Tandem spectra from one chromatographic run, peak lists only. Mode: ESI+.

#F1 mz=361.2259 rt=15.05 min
Dominant, > 50 %: 301.215	133.102
Major, 20–50 %: 227.179	187.142	159.114
Minor, 5–20 %: 303.232	302.225	283.208	225.169	213.161	211.149	189.167	173.133	171.121	161.131	147.114	145.102	143.086	134.100	131.085	129.080	119.081	109.101	107.084	105.068	99.046	95.086	81.071

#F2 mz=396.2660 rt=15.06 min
Dominant, > 50 %: 301.217
Major, 20–50 %: 302.217	133.100
Minor, 5–20 %: 303.232	283.203	255.210	227.180	207.139	187.149	145.100	121.100	107.087
Trace, ≤ 5 %: 245.151	131.086

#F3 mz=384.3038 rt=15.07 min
Dominant, > 50 %: 289.252	173.132	133.101
Major, 20–50 %: 290.260	243.209	99.080	81.069
Minor, 5–20 %: 272.251	271.245	229.195	219.191	215.176	201.167	193.159	189.194	189.163	175.152	161.133	147.115	135.115	134.108	121.102	109.104	107.088	105.070	95.085	85.066	83.088

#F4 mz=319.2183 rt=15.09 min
Dominant, > 50 %: 133.100	111.080
Major, 20–50 %: 301.218	163.149	159.117	145.100	131.085	107.085	95.085	93.070	81.070
Minor, 5–20 %: 283.212	273.215	199.150	173.138	171.116	165.126	164.154	149.133	147.116	137.097	123.115	121.100	119.086	109.100	105.067	91.052	69.070

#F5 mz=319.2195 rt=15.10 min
Dominant, > 50 %: 163.149	133.102	111.081	93.070
Major, 20–50 %: 199.150	173.131	171.117	161.130	159.117	149.134	145.101	131.086	107.086	105.072	95.086	81.069
Minor, 5–20 %: 301.219	255.208	213.164	185.138	157.099	147.119	135.113	121.102	119.086	109.102	91.054	83.086

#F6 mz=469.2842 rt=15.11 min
Dominant, > 50 %: 301.213
Major, 20–50 %: 302.223	283.205	133.100
Minor, 5–20 %: 320.232	319.226	301.361	289.211	243.172	165.109	159.124	145.099	131.090	107.085	95.087

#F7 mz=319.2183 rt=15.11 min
Dominant, > 50 %: 133.101	111.081	107.085	93.069
Major, 20–50 %: 301.218	199.147	173.133	163.149	159.115	145.100	131.088	121.103	119.086	95.086	81.069
Minor, 5–20 %: 255.207	171.115	164.150	161.133	149.131	147.116	146.107	135.114	135.082	109.099	105.071	91.057	69.069

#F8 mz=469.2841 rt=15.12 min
Dominant, > 50 %: 301.214
Major, 20–50 %: 133.103
Minor, 5–20 %: 319.228	302.218	289.215	284.209	283.205	273.211	255.211	245.150	201.172	199.144	187.144	183.112	145.103	134.109	131.088	109.105
Trace, ≤ 5 %: 303.232	272.221	265.193	213.162	189.139	186.159	169.119	133.155	123.142	95.084

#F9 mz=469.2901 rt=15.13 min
Dominant, > 50 %: 301.215
Major, 20–50 %: 302.217	133.102
Minor, 5–20 %: 320.237	319.222	305.212	289.232	283.211	273.219	266.220	219.142	215.176	199.153	190.142	151.108	145.104	141.093	137.115	121.104	111.090	107.084	97.074	95.084	93.085	81.071

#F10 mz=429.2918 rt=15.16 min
Dominant, > 50 %: 133.100
Major, 20–50 %: 303.235
Minor, 5–20 %: 304.236	233.148	229.208	195.135	174.137	163.104	147.116	134.101	109.067	107.086	95.083
Trace, ≤ 5 %: 202.171	189.176	161.137	133.179	109.101	85.063

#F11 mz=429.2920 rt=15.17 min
Dominant, > 50 %: 133.101
Major, 20–50 %: 303.231	134.104
Minor, 5–20 %: 195.133	187.147	159.117	147.119	127.073	109.066	107.084	105.067	81.069
Trace, ≤ 5 %: 304.239	207.136	161.132

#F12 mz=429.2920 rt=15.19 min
Dominant, > 50 %: 133.101
Major, 20–50 %: 303.233
Minor, 5–20 %: 304.234	207.138	134.108	127.076	109.066	81.069
Trace, ≤ 5 %: 95.087

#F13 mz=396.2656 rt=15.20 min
Dominant, > 50 %: 301.216
Major, 20–50 %: 302.217	255.211	133.101
Minor, 5–20 %: 283.207	227.179	207.140	205.122	201.165	193.126	189.161	147.117	119.084	95.087
Trace, ≤ 5 %: 199.149	159.122	121.098

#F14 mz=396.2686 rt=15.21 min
Dominant, > 50 %: 301.216
Major, 20–50 %: 255.210	133.101
Minor, 5–20 %: 302.222	283.204	227.180	205.120	201.165	189.161	131.086	109.099	95.084
Trace, ≤ 5 %: 256.211	193.125	159.117	147.117	134.104

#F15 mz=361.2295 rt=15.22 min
Dominant, > 50 %: 133.102
Major, 20–50 %: 301.216	95.084
Minor, 5–20 %: 302.226	255.207	245.152	201.166	199.149	173.131	159.112	147.117	135.119	134.108	131.086	121.105	109.097	107.084	105.069	81.068
Trace, ≤ 5 %: 283.208	256.209	225.158	205.123	161.134	145.104	93.073

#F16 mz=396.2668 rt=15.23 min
Dominant, > 50 %: 301.216	133.101
Major, 20–50 %: 302.216	255.212
Minor, 5–20 %: 283.204	256.215	227.181	205.122	201.166	193.122	189.162	161.131	159.115	147.117	134.106	95.085	81.070
Trace, ≤ 5 %: 315.231	265.192	199.150	145.099	109.101	93.069

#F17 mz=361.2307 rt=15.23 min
Dominant, > 50 %: 133.102
Major, 20–50 %: 301.217	255.209
Minor, 5–20 %: 302.222	283.213	245.157	227.182	205.118	201.163	199.149	189.163	185.129	161.134	159.114	147.117	145.103	135.116	134.103	123.117	121.100	119.086	109.103	107.083	105.068	95.086	93.070	91.055	81.070

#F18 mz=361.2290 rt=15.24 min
Dominant, > 50 %: 133.101
Major, 20–50 %: 301.216
Minor, 5–20 %: 302.222	283.212	255.209	227.172	199.149	173.129	147.116	135.117	134.104	121.103	109.102	107.084	105.070	95.085	93.071	81.070
Trace, ≤ 5 %: 207.145	202.173	201.164	189.158	161.133	159.117	148.122	145.100	119.082	91.055

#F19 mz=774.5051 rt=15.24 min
Dominant, > 50 %: 396.275	301.216
Major, 20–50 %: 397.277	361.239	302.216
Minor, 5–20 %: 362.239
Trace, ≤ 5 %: 343.229

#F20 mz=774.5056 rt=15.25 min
Dominant, > 50 %: 396.274	301.216
Major, 20–50 %: 397.278	361.237	302.220
Minor, 5–20 %: 362.237

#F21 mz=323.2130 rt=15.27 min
Dominant, > 50 %: 179.143	161.133
Major, 20–50 %: 145.101	135.116	127.074	99.081	81.070
Minor, 5–20 %: 277.216	269.192	259.198	259.168	217.196	185.133	180.151	163.150	147.120	143.087	133.103	131.084	121.101	119.087	109.102	107.083	105.070	95.087	93.069	91.054	69.070

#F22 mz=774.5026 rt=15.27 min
Dominant, > 50 %: 396.275	301.218
Major, 20–50 %: 397.276	361.238	302.221
Minor, 5–20 %: 362.240
Trace, ≤ 5 %: 303.217

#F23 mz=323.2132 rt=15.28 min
Dominant, > 50 %: 179.144	161.132
Major, 20–50 %: 145.100	135.115	133.101	105.070	81.069
Minor, 5–20 %: 277.217	269.186	259.202	245.194	217.193	199.150	180.151	163.145	162.139	159.115	147.117	127.077	121.101	119.086	109.100	107.084	99.081	95.086	93.068	91.054	69.068

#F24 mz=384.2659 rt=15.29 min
Dominant, > 50 %: 303.233	133.102
Major, 20–50 %: 304.235
Minor, 5–20 %: 331.217	321.268	305.239	287.240	285.211	247.167	229.193	215.185	209.154	207.213	207.140	195.137	189.126	187.148	177.137	175.148	147.115	135.109	134.108	121.102	109.102	105.067	95.117	95.089	81.066

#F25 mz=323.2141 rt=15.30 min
Dominant, > 50 %: 179.143	161.133
Major, 20–50 %: 145.102	133.101	127.074	105.070	81.069
Minor, 5–20 %: 269.191	259.194	245.186	217.191	185.134	180.146	177.128	173.134	162.143	159.118	151.147	147.119	135.118	121.101	119.084	117.071	109.102	107.085	99.081	95.084	91.054

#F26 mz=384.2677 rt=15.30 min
Dominant, > 50 %: 303.232	133.101
Major, 20–50 %: 304.234
Minor, 5–20 %: 321.236	285.226	247.165	207.138	195.138	147.120	134.109	95.090
Trace, ≤ 5 %: 215.171	208.148	181.121	161.129	159.113	107.081	105.068

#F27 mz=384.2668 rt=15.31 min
Dominant, > 50 %: 303.231	133.100
Major, 20–50 %: 304.233
Minor, 5–20 %: 285.221	207.138	195.151	187.147	161.134	147.116	134.103	119.086	109.102	95.086	93.071
Trace, ≤ 5 %: 303.344	215.185	177.132	107.086

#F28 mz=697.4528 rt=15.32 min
Dominant, > 50 %: 303.231
Major, 20–50 %: 304.233	133.103
Minor, 5–20 %: 331.237	301.217
Trace, ≤ 5 %: 302.231

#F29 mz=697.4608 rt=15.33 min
Dominant, > 50 %: 303.232
Major, 20–50 %: 304.237
Minor, 5–20 %: 361.243	305.239	301.222	285.217	134.106	133.102
Trace, ≤ 5 %: 331.215

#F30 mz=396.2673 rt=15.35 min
Dominant, > 50 %: 301.216
Major, 20–50 %: 302.220	133.101
Minor, 5–20 %: 283.205	227.181	187.148
Trace, ≤ 5 %: 255.220	245.158	159.116

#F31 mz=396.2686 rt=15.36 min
Dominant, > 50 %: 301.216
Major, 20–50 %: 302.219	133.101
Minor, 5–20 %: 283.206	227.180

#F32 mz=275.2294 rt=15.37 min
Dominant, > 50 %: 133.101
Major, 20–50 %: 161.132	159.112	135.115	121.100	105.069	95.087	81.069
Minor, 5–20 %: 257.234	201.172	175.144	173.135	160.140	149.131	147.116	145.100	131.088	123.115	119.083	109.102	107.087	93.073	91.051	85.063	83.085	79.054	69.068	67.055

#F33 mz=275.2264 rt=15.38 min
Dominant, > 50 %: 133.101
Major, 20–50 %: 159.113	149.132	147.116	121.102	119.086	109.100	107.086	105.069	95.087	93.070	81.070
Minor, 5–20 %: 257.223	255.206	201.164	187.142	177.163	175.146	162.133	161.133	145.099	135.113	131.084	123.117	113.107	107.123	91.056	79.053

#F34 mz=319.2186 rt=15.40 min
Dominant, > 50 %: 133.102	111.080
Major, 20–50 %: 303.228	173.133	163.149	161.130	147.118	145.100	135.115	107.085	105.072	95.086	93.070	81.069
Minor, 5–20 %: 301.217	273.215	255.216	207.135	199.153	195.137	191.144	159.120	149.134	135.079	121.100	119.088	109.100	79.056

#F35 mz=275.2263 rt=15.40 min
Dominant, > 50 %: 133.101
Major, 20–50 %: 159.116	107.086	105.071	95.085	93.070	81.069
Minor, 5–20 %: 258.217	257.230	201.162	189.161	175.180	175.150	173.134	161.132	160.119	149.132	147.115	145.104	143.084	135.115	134.105	121.102	119.088	109.103	91.054	79.053	67.056

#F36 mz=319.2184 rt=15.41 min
Dominant, > 50 %: 163.149	111.080
Major, 20–50 %: 133.102	107.086	95.085	93.070	81.070
Minor, 5–20 %: 303.231	275.236	273.222	255.211	199.147	173.133	164.152	161.132	159.117	149.131	147.114	145.100	135.116	135.081	131.085	121.099	119.087	112.081	109.098	105.071	91.053

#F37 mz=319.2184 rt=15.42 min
Dominant, > 50 %: 111.080
Major, 20–50 %: 163.150	159.116	133.101	107.084	95.086	93.070	81.070
Minor, 5–20 %: 303.231	301.216	275.240	273.219	255.209	173.131	161.133	149.130	147.116	145.101	135.116	135.084	131.082	121.101	119.086	112.084	109.100	105.069	91.054	69.070

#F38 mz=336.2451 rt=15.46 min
Dominant, > 50 %: 163.149	111.080
Minor, 5–20 %: 301.221	275.239	273.218	256.211	255.200	219.137	201.159	191.145	173.133	164.157	161.132	159.116	149.134	137.098	135.081	133.100	131.087	123.120	121.102	112.084	108.086	107.087	105.071	95.086	93.069	81.070

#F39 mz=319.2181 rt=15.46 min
Dominant, > 50 %: 111.080
Major, 20–50 %: 163.148	107.085	95.085	93.070	81.070
Minor, 5–20 %: 275.237	273.220	255.211	199.148	173.133	165.126	161.133	159.117	149.131	137.096	135.118	135.081	133.101	121.103	119.085	112.083	109.101
Trace, ≤ 5 %: 191.143	131.086	125.096	105.074	91.052

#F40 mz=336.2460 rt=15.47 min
Dominant, > 50 %: 163.147	111.080
Minor, 5–20 %: 301.222	283.202	273.217	224.174	200.154	189.161	175.153	174.158	173.134	161.131	161.092	159.115	149.129	145.104	137.100	135.117	135.082	133.101	125.094	121.098	112.090	107.086	95.086	93.071	81.071	67.048

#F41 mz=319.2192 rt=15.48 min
Dominant, > 50 %: 111.081
Major, 20–50 %: 163.148	107.086	95.086	81.069
Minor, 5–20 %: 275.235	273.222	255.208	199.148	191.143	173.132	164.152	161.133	159.116	149.133	145.101	137.096	135.081	133.101	131.085	121.102	112.085	108.090	105.069	93.070	69.070
Trace, ≤ 5 %: 121.064	109.101

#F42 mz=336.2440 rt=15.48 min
Dominant, > 50 %: 111.081
Major, 20–50 %: 163.149
Minor, 5–20 %: 301.219	273.221	255.205	173.135	161.131	149.133	135.080	121.097	107.086	95.090	93.070	81.070	79.054
Trace, ≤ 5 %: 253.227	191.140	164.151	159.119	147.114	137.097	125.096	109.102

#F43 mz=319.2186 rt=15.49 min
Dominant, > 50 %: 111.081
Major, 20–50 %: 163.148	107.086	95.085	81.069
Minor, 5–20 %: 273.220	255.209	199.149	173.134	164.152	161.131	159.117	149.132	145.102	135.082	133.102	125.096	121.102	112.084	109.101	105.071	93.070
Trace, ≤ 5 %: 191.142	165.129	135.116	119.084	91.053	67.053

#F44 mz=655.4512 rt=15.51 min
Dominant, > 50 %: 319.225
Major, 20–50 %: 320.227	301.214
Minor, 5–20 %: 637.547	637.423	620.430	619.436	617.453	470.319	317.226	303.226	299.201	285.223	273.214	271.204	164.163	163.148	133.100
Trace, ≤ 5 %: 655.443	639.416	617.391	601.417	313.182	290.268	289.221	275.204	272.245	259.169

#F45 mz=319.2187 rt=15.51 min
Dominant, > 50 %: 111.080
Major, 20–50 %: 163.148	107.086	95.086	93.070
Minor, 5–20 %: 273.219	255.211	199.146	173.132	164.152	161.134	159.115	149.133	147.117	135.117	135.081	133.100	121.101	119.086	112.083	81.071
Trace, ≤ 5 %: 145.101	131.086	109.102	105.070	79.054	69.070

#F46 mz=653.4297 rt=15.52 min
Dominant, > 50 %: 319.227
Major, 20–50 %: 320.229	301.218	163.150
Minor, 5–20 %: 651.435	637.430	619.503	619.426	607.445	335.194	333.202	317.201	303.238	301.259	285.216	273.234	271.200	127.114
Trace, ≤ 5 %: 636.396	635.405	620.427	331.246	299.205	289.212	275.203	269.225	231.167	217.170

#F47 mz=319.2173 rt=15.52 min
Dominant, > 50 %: 111.081
Major, 20–50 %: 163.148	107.085	95.086	81.070
Minor, 5–20 %: 273.219	255.208	191.143	177.128	173.133	164.151	161.130	149.132	135.115	135.081	133.101	125.094	121.102	119.086	112.083	109.101	93.069
Trace, ≤ 5 %: 256.208	137.099	131.085	105.068	79.053	69.069

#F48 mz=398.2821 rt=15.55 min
Dominant, > 50 %: 303.231
Major, 20–50 %: 133.102
Minor, 5–20 %: 304.235	301.215	207.134	195.145	134.099	109.105	95.086
Trace, ≤ 5 %: 285.219	147.117	121.100

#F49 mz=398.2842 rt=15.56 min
Dominant, > 50 %: 303.230	133.101
Major, 20–50 %: 304.236
Minor, 5–20 %: 209.152	207.139	147.120	134.100	95.085	93.067
Trace, ≤ 5 %: 267.209

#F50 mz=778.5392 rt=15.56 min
Dominant, > 50 %: 398.292	303.229
Minor, 5–20 %: 399.296	304.232

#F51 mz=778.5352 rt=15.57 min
Dominant, > 50 %: 398.291	303.232
Major, 20–50 %: 399.295
Minor, 5–20 %: 363.255	304.236
Trace, ≤ 5 %: 400.288

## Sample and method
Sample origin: Eremophila simulans
Acquired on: micrOTOF-Q II
Setting: eremean
Material: leaf extract
Phylogenetic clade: h12
Project: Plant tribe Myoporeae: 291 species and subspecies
